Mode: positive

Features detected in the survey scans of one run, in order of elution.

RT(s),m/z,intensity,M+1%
976,657.606,3.1e1,-
976,705.662,2.8e1,-
976,102.092,2.5e1,-
976,136.016,2.0e1,-
976,146.979,4.7e1,-
976,523.496,3.9e1,-
976,140.997,3.2e1,-
977,512.510,7.0e1,-
977,661.619,5.4e1,-
977,633.153,4.9e1,-
977,677.663,4.3e1,-
977,544.468,2.9e1,-
977,697.651,2.2e1,-
977,664.662,7.2e1,-
977,675.662,4.4e1,-
977,643.582,4.1e1,-
977,514.518,3.5e1,-
977,511.493,3.2e1,-
977,486.482,2.3e1,-
977,457.317,2.1e1,-
977,478.438,1.8e1,-
978,609.599,7.7e1,-
978,638.638,7.5e1,-
978,565.537,6.9e1,-
978,567.547,6.3e1,-
978,614.542,5.7e1,-
978,541.537,3.9e1,-
978,362.920,3.8e1,-
978,521.474,3.6e1,-
978,466.424,2.1e1,-
978,743.700,1.3e1,-
978,674.650,6.5e1,-
978,591.564,5.9e1,-
978,619.585,5.8e1,-
978,520.474,5.7e1,-
978,706.698,5.6e1,-
978,686.647,5.5e1,-
978,659.617,4.5e1,-
978,570.592,4.3e1,-
978,561.513,4.1e1,-
978,399.303,2.7e1,-
978,326.869,2.5e1,-
978,504.433,2.5e1,-
978,385.278,1.8e1,-
978,527.406,1.2e1,-
979,532.476,4.2e1,-
979,657.595,3.6e1,-
979,527.528,3.4e1,-
979,667.674,2.3e1,-
979,529.558,1.2e1,-
979,338.340,5.0e1,-
979,558.486,4.6e1,-
979,626.653,3.2e1,-
979,742.705,2.2e1,-
980,413.266,4.4e1,-
980,487.355,2.7e1,-
980,593.570,7.4e1,-
980,629.554,4.3e1,-
980,712.658,2.9e1,-
980,136.020,2.4e1,-
980,170.094,1.8e1,-
980,465.403,1.5e1,-
981,522.500,6.4e1,-
981,652.650,6.3e1,-
981,637.628,5.8e1,-
981,614.563,5.7e1,-
981,496.482,5.6e1,-
981,583.588,4.9e1,-
981,572.509,4.8e1,-
981,718.694,4.4e1,-
981,689.658,3.7e1,-
981,669.615,3.0e1,-
981,693.688,3.0e1,-
981,481.450,1.6e1,-
981,664.656,7.3e1,-
981,658.615,6.3e1,-
981,498.497,5.7e1,-
981,690.672,5.5e1,-
981,730.699,3.0e1,-
981,566.872,3.0e1,-
981,696.630,2.7e1,-
981,495.456,2.2e1,-
981,702.870,1.8e1,-
981,458.468,1.4e1,-
982,642.594,5.7e1,-
982,583.599,3.9e1,-
982,599.513,3.4e1,-
982,734.757,3.2e1,-
982,518.467,3.2e1,-
982,484.476,3.1e1,50
982,685.431,2.1e1,-
982,672.624,6.7e1,-
982,656.606,5.4e1,-
982,726.672,2.7e1,-
983,605.572,7.5e1,-
983,662.648,7.4e1,-
983,265.960,5.9e1,-
983,589.536,5.0e1,-
983,518.458,3.5e1,-
983,528.537,3.3e1,-
983,720.718,2.8e1,-
983,452.404,2.3e1,-
983,147.930,1.9e1,-
983,577.544,5.9e1,-
983,560.501,5.8e1,-
983,533.475,3.4e1,-
983,129.988,3.0e1,-
983,697.637,2.5e1,-
983,497.484,2.3e1,-
984,581.571,7.4e1,-
984,607.582,7.3e1,-
984,614.551,6.5e1,-
984,670.618,5.6e1,-
984,504.439,2.7e1,-
984,710.681,2.4e1,-
984,485.352,2.4e1,-
984,470.468,2.4e1,-
984,111.516,1.5e1,-
984,563.524,5.8e1,-
984,546.486,5.5e1,-
984,556.572,5.3e1,-
984,551.525,5.3e1,-
984,704.673,5.2e1,-
984,645.602,5.0e1,-
984,570.575,4.3e1,-
984,641.566,3.9e1,-
984,514.529,3.8e1,-
984,561.499,3.8e1,-
984,102.090,2.5e1,-
984,838.571,2.2e1,-
985,674.638,6.6e1,-
985,661.622,5.0e1,-
985,508.482,4.8e1,-
985,680.690,4.5e1,-
985,700.659,4.4e1,-
985,665.659,4.3e1,-
985,341.268,2.0e1,-
985,265.964,6.3e1,-
985,510.500,5.9e1,-
985,563.535,5.1e1,-
985,684.625,4.7e1,-
985,535.493,4.2e1,-
985,670.608,4.0e1,-
985,657.587,3.9e1,-
985,687.651,3.5e1,-
985,139.987,3.2e1,-
985,639.666,2.9e1,-
985,143.067,2.1e1,-
985,136.015,1.7e1,-
986,660.619,7.1e1,-
986,521.476,3.3e1,-
986,466.416,2.2e1,-
986,170.098,1.9e1,-
986,456.452,1.9e1,-
986,524.516,7.2e1,-
986,607.591,7.2e1,-
986,649.620,6.3e1,-
986,184.982,3.2e1,-
986,698.646,2.9e1,-
986,640.541,2.7e1,-
987,678.673,6.8e1,-
987,688.658,5.3e1,-
987,496.478,5.3e1,-
987,601.540,4.3e1,-
987,139.991,2.7e1,-
987,730.710,2.6e1,-
987,478.422,2.0e1,-
987,158.961,6.4e1,-
987,647.614,5.5e1,-
987,586.527,4.9e1,-
987,686.638,4.9e1,-
987,715.656,2.2e1,-
987,756.687,1.5e1,-
987,438.375,1.1e1,-
988,674.647,6.9e1,-
988,539.522,5.1e1,-
988,699.626,2.2e1,-
988,740.696,1.9e1,-
988,145.950,1.1e1,-
988,658.611,6.7e1,-
988,714.663,4.2e1,-
988,706.719,4.1e1,-
988,523.493,3.8e1,-
988,542.549,3.6e1,-
988,734.761,3.5e1,-
988,102.081,2.7e1,-
988,760.716,2.4e1,-
988,313.237,2.2e1,-
988,756.710,2.2e1,-
989,546.494,6.0e1,-
989,675.637,3.9e1,-
989,685.417,2.1e1,-
989,393.286,1.6e1,-
989,526.526,7.3e1,-
989,621.602,7.0e1,-
989,551.518,5.3e1,-
989,603.562,5.1e1,-
989,129.986,3.5e1,-
989,483.458,1.7e1,-
990,702.671,5.0e1,-
